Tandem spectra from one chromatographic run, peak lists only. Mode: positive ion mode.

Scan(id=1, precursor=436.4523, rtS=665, m_z=np.array([109.100, 209.218, 222.223, 228.226, 251.255, 254.249, 268.267, 269.068, 278.285, 280.128, 362.382, 418.434, 422.098, 436.450]), int=np.array([10, 6, 4, 7, 7, 15, 8, 10, 11, 6, 5, 13, 6, 100]))

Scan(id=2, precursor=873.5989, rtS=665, m_z=np.array([107.084, 192.019, 214.135, 215.049, 219.162, 228.103, 481.339, 546.383, 592.782, 612.494, 761.511, 871.576, 871.840, 873.607]), int=np.array([14, 15, 12, 11, 15, 14, 16, 11, 19, 12, 17, 28, 12, 100]))

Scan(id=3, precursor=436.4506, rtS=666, m_z=np.array([109.098, 140.144, 193.016, 196.212, 219.215, 240.237, 254.246, 264.263, 268.264, 321.141, 434.437, 436.448]), int=np.array([13, 10, 10, 9, 10, 11, 16, 21, 9, 11, 11, 100]))

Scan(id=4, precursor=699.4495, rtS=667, m_z=np.array([163.115, 176.063, 211.056, 216.045, 233.090, 254.183, 300.075, 466.282, 500.202, 533.317, 533.428, 650.323, 697.439, 699.457]), int=np.array([9, 8, 14, 10, 8, 11, 9, 7, 8, 10, 12, 8, 19, 100]))

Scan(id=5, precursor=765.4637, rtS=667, m_z=np.array([158.885, 176.989, 198.974, 199.996, 216.983, 217.199, 299.267, 431.225, 501.257, 549.473, 550.489, 763.534, 763.614, 765.474]), int=np.array([11, 17, 100, 11, 14, 12, 18, 13, 16, 26, 15, 23, 11, 72]))

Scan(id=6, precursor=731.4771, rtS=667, m_z=np.array([131.096, 137.128, 142.940, 173.078, 176.992, 195.003, 196.001, 197.007, 207.214, 537.495, 539.441, 591.488, 592.519, 706.155]), int=np.array([6, 10, 6, 6, 8, 100, 7, 7, 7, 17, 7, 7, 6, 6]))

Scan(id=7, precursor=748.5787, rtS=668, m_z=np.array([115.964, 195.004, 275.099, 521.323, 585.360, 615.508, 635.432, 635.471, 725.494, 726.485, 745.489, 745.546, 746.541, 748.578]), int=np.array([9, 45, 6, 8, 7, 9, 20, 22, 9, 8, 8, 20, 22, 100]))

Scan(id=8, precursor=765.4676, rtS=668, m_z=np.array([95.084, 110.107, 198.976, 216.993, 299.268, 423.197, 426.090, 449.202, 549.491, 550.483, 762.484, 763.534, 763.887, 765.466]), int=np.array([5, 5, 57, 8, 5, 7, 5, 5, 19, 5, 5, 7, 10, 100]))

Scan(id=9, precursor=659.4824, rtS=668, m_z=np.array([141.125, 152.025, 167.996, 185.138, 209.122, 246.019, 254.054, 318.223, 589.479, 590.490, 591.504, 592.521, 593.510, 657.591]), int=np.array([9, 7, 7, 12, 12, 11, 8, 7, 46, 20, 100, 14, 9, 8]))

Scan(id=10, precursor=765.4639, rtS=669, m_z=np.array([121.099, 129.978, 185.119, 198.973, 299.265, 361.164, 476.261, 484.387, 523.234, 549.472, 550.474, 747.460, 763.843, 765.471]), int=np.array([6, 5, 5, 92, 9, 8, 6, 6, 13, 12, 8, 6, 6, 100]))

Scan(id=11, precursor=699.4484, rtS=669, m_z=np.array([129.984, 132.984, 163.032, 163.111, 313.224, 326.883, 457.823, 527.329, 531.253, 531.325, 637.028, 696.611, 697.431, 699.447]), int=np.array([6, 6, 6, 6, 6, 8, 9, 9, 6, 8, 6, 9, 16, 100]))

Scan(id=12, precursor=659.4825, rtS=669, m_z=np.array([261.134, 288.226, 346.292, 577.018, 589.493, 590.445, 590.489, 590.540, 591.446, 591.492, 592.497, 593.037, 593.530, 601.364]), int=np.array([10, 11, 11, 10, 17, 25, 24, 10, 23, 100, 35, 10, 11, 10]))

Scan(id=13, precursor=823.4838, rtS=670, m_z=np.array([198.973, 239.182, 274.963, 560.490, 573.246, 653.240, 753.461, 760.977, 804.540, 819.201, 820.637, 821.525, 821.648, 823.479]), int=np.array([7, 8, 7, 8, 7, 7, 23, 6, 9, 9, 13, 6, 8, 100]))

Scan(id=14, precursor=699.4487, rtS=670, m_z=np.array([137.125, 163.017, 358.154, 376.287, 395.003, 419.770, 422.223, 446.439, 483.221, 529.310, 530.330, 598.539, 696.765, 697.369]), int=np.array([67, 74, 97, 72, 69, 76, 65, 85, 98, 69, 77, 84, 70, 100]))

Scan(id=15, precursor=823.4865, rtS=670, m_z=np.array([149.034, 182.189, 198.973, 245.200, 276.995, 407.232, 466.340, 550.481, 753.442, 754.410, 766.392, 766.443, 767.461, 819.609]), int=np.array([55, 70, 60, 57, 53, 45, 55, 45, 100, 61, 55, 52, 48, 66]))

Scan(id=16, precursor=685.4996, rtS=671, m_z=np.array([135.925, 201.026, 503.325, 505.324, 506.338, 515.339, 587.499, 615.498, 617.515, 618.515, 620.453, 641.488, 643.514, 644.481]), int=np.array([15, 26, 16, 16, 26, 15, 18, 18, 100, 51, 16, 15, 16, 14]))

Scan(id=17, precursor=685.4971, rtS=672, m_z=np.array([146.007, 167.992, 241.132, 279.070, 279.096, 364.355, 411.238, 503.308, 505.336, 526.272, 615.485, 616.518, 617.508, 618.511]), int=np.array([17, 16, 13, 13, 11, 14, 13, 11, 34, 12, 13, 16, 100, 17]))

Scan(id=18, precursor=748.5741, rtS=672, m_z=np.array([194.997, 197.004, 325.279, 505.284, 550.517, 550.563, 551.482, 634.434, 635.450, 636.439, 745.550, 745.597, 746.544, 746.578]), int=np.array([100, 35, 23, 23, 24, 21, 20, 49, 60, 46, 47, 30, 34, 54]))

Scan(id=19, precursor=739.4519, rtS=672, m_z=np.array([195.001, 198.975, 343.228, 475.240, 497.217, 501.244, 523.453, 549.485, 571.490, 673.548, 699.244, 699.442, 700.452, 739.444]), int=np.array([100, 47, 9, 13, 9, 8, 18, 44, 8, 8, 7, 36, 25, 44]))

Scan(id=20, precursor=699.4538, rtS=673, m_z=np.array([158.981, 206.129, 217.154, 295.221, 297.105, 396.306, 396.432, 430.992, 490.410, 576.500, 614.486, 641.370, 697.452, 699.450]), int=np.array([3, 3, 4, 3, 3, 4, 4, 3, 3, 3, 3, 3, 7, 100]))

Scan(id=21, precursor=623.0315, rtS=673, m_z=np.array([121.997, 243.934, 290.922, 353.951, 389.293, 395.046, 395.966, 413.970, 415.963, 416.976, 455.984, 477.985, 539.997, 623.035]), int=np.array([15, 14, 19, 20, 16, 14, 13, 24, 13, 16, 43, 20, 59, 100]))

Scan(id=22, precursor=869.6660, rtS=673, m_z=np.array([105.072, 117.959, 150.069, 220.963, 244.139, 281.061, 350.153, 391.289, 638.961, 717.108, 829.054, 866.565, 867.568, 869.677]), int=np.array([5, 7, 4, 5, 4, 4, 4, 4, 6, 6, 4, 6, 6, 100]))

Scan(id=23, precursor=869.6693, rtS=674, m_z=np.array([102.078, 149.085, 162.098, 253.041, 254.122, 294.205, 297.091, 299.114, 642.523, 765.464, 855.590, 866.564, 867.570, 869.663]), int=np.array([9, 9, 10, 7, 13, 8, 7, 8, 8, 13, 10, 8, 8, 100]))

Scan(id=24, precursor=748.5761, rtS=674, m_z=np.array([136.119, 138.143, 195.000, 196.005, 409.191, 427.220, 521.307, 633.435, 635.399, 635.450, 745.435, 745.545, 746.546, 748.574]), int=np.array([12, 12, 63, 21, 15, 12, 36, 27, 12, 23, 14, 100, 56, 45]))

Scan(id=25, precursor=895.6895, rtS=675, m_z=np.array([115.968, 173.144, 195.003, 233.226, 255.161, 299.007, 312.974, 314.997, 603.511, 683.153, 765.399, 765.448, 891.963, 895.683]), int=np.array([3, 4, 4, 3, 4, 4, 3, 4, 3, 4, 4, 6, 5, 100]))

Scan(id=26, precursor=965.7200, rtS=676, m_z=np.array([206.189, 231.214, 310.284, 311.259, 328.157, 564.391, 725.488, 753.429, 765.361, 886.471, 958.469, 963.197, 964.081, 965.712]), int=np.array([5, 4, 5, 5, 5, 6, 5, 7, 5, 5, 6, 6, 5, 100]))

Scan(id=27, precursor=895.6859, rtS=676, m_z=np.array([198.975, 206.010, 242.922, 252.109, 283.270, 309.280, 339.153, 371.126, 643.432, 749.353, 768.542, 865.605, 872.291, 895.686]), int=np.array([2, 3, 2, 2, 3, 2, 2, 2, 2, 2, 2, 2, 2, 100]))

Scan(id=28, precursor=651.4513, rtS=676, m_z=np.array([117.953, 209.088, 313.140, 313.205, 313.247, 314.213, 333.223, 383.218, 390.207, 409.269, 448.958, 567.440, 622.047, 651.446]), int=np.array([10, 12, 9, 83, 19, 30, 10, 21, 11, 9, 10, 10, 20, 100]))

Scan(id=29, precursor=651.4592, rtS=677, m_z=np.array([100.120, 121.993, 167.993, 212.127, 222.032, 313.211, 314.231, 334.246, 336.977, 361.246, 383.224, 613.476, 619.639, 651.464]), int=np.array([14, 13, 14, 15, 11, 100, 19, 14, 12, 14, 21, 11, 12, 85]))

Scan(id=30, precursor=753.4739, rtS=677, m_z=np.array([195.001, 198.979, 220.164, 231.203, 294.279, 301.222, 391.274, 617.543, 696.010, 711.451, 713.477, 714.484, 751.459, 753.478]), int=np.array([17, 100, 14, 17, 14, 16, 15, 16, 23, 25, 16, 18, 17, 73]))

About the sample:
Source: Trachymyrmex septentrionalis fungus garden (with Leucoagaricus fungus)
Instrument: maXis
Run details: latitude and longitude as deposited: 34.39 N, 79.00 W; health: healthy; setting: North Carolina (colony collection site); method: UPLC C18 reversed phase, maXis Q-TOF, ESI positive; material: fungus garden; extract: dichloromethane-methanol 2:1
Title: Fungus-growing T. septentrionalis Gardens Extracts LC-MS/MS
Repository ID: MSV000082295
